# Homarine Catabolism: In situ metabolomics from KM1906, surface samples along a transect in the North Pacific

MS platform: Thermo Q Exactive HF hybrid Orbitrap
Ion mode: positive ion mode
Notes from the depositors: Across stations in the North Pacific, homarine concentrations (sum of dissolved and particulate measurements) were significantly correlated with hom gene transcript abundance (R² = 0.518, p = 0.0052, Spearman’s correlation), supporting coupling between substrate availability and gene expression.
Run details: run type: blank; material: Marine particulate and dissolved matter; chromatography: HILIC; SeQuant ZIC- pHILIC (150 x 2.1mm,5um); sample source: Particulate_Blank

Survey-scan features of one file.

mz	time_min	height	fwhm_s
267.976	18.89	4.2e4	17
247.961	18.89	3.8e4	42
438.998	18.91	3.9e4	12
497.919	18.91	3.0e4	29
219.990	18.91	2.9e4	29
648.887	18.91	2.8e4	7
167.062	18.91	2.4e4	18
251.985	18.92	3.3e4	7
83.018	18.94	6.7e4	36
157.134	18.94	3.1e4	17
188.924	18.95	4.1e4	10
261.006	18.95	3.5e4	41
368.958	18.95	2.8e4	21
120.056	18.95	2.6e4	5
199.053	18.95	2.3e4	8
215.019	18.97	4.3e4	21
105.034	18.97	3.9e4	15
647.884	18.98	3.0e4	34
274.274	18.98	2.9e4	19
91.543	19.00	7.1e4	44
397.972	19.00	4.1e4	43
242.996	19.00	3.2e4	12
134.964	19.00	2.4e4	15
145.934	19.01	4.5e4	135
96.053	19.01	2.9e4	20
121.966	19.01	2.7e4	12
65.012	19.01	2.6e4	5
99.971	19.01	2.4e4	14
123.396	19.03	3.2e4	14
523.896	19.03	2.8e4	9
213.077	19.03	2.5e4	10
88.051	19.04	2.6e4	15
177.026	19.04	2.4e4	24
190.050	19.06	3.9e4	102
544.939	19.06	3.1e4	10
183.078	19.06	2.5e4	7
603.894	19.09	3.0e4	8
543.942	19.10	3.0e4	30
502.915	19.10	3.0e4	24
227.024	19.10	2.9e4	11
214.971	19.12	3.0e4	6
649.883	19.12	2.7e4	15
424.263	19.12	2.7e4	8
116.953	19.12	2.7e4	7
197.995	19.13	3.4e4	25
84.064	19.13	2.4e4	10
238.988	19.15	8.9e4	87
199.180	19.15	4.2e4	27
289.984	19.15	2.9e4	15
118.986	19.15	2.4e4	5
368.098	19.16	3.8e4	13
113.071	19.16	2.6e4	13
271.274	19.18	4.1e4	68
126.066	19.18	3.3e4	5
104.050	19.18	3.2e4	12
183.034	19.18	3.2e4	28
85.051	19.18	3.2e4	19
122.687	19.18	3.0e4	14
60.058	19.19	1.0e5	33
341.104	19.19	4.3e4	18
188.923	19.22	4.6e4	8
260.009	19.22	4.1e4	22
150.027	19.24	6.1e4	211
213.077	19.24	3.8e4	19
339.264	19.24	3.5e4	33
343.154	19.24	3.1e4	18
251.985	19.24	3.1e4	19
279.002	19.24	2.9e4	16
77.039	19.25	6.0e4	8
523.896	19.25	3.1e4	12
424.263	19.25	2.8e4	7
240.986	19.27	2.9e4	8
336.326	19.27	2.6e4	9
171.138	19.27	2.6e4	15
229.199	19.28	2.8e4	5
98.978	19.30	3.5e4	52
131.118	19.30	2.9e4	15
174.993	19.30	2.8e4	24
350.017	19.30	2.5e4	9
227.256	19.31	4.7e4	15
122.097	19.31	2.6e4	9
95.086	19.33	5.0e4	52
649.883	19.33	2.5e4	14
201.001	19.33	2.3e4	5
343.296	19.34	4.1e4	53
503.912	19.34	4.1e4	14
345.942	19.34	3.2e4	9
141.114	19.34	2.9e4	18
123.396	19.36	2.8e4	24
217.006	19.37	3.7e4	53
470.938	19.37	3.5e4	5
236.953	19.37	2.9e4	17
155.107	19.37	2.8e4	6
341.104	19.39	3.5e4	13
107.086	19.39	3.0e4	15
167.107	19.39	2.6e4	6
192.062	19.39	2.6e4	5
543.942	19.39	2.3e4	7
253.965	19.40	6.0e4	16
242.996	19.42	3.0e4	31
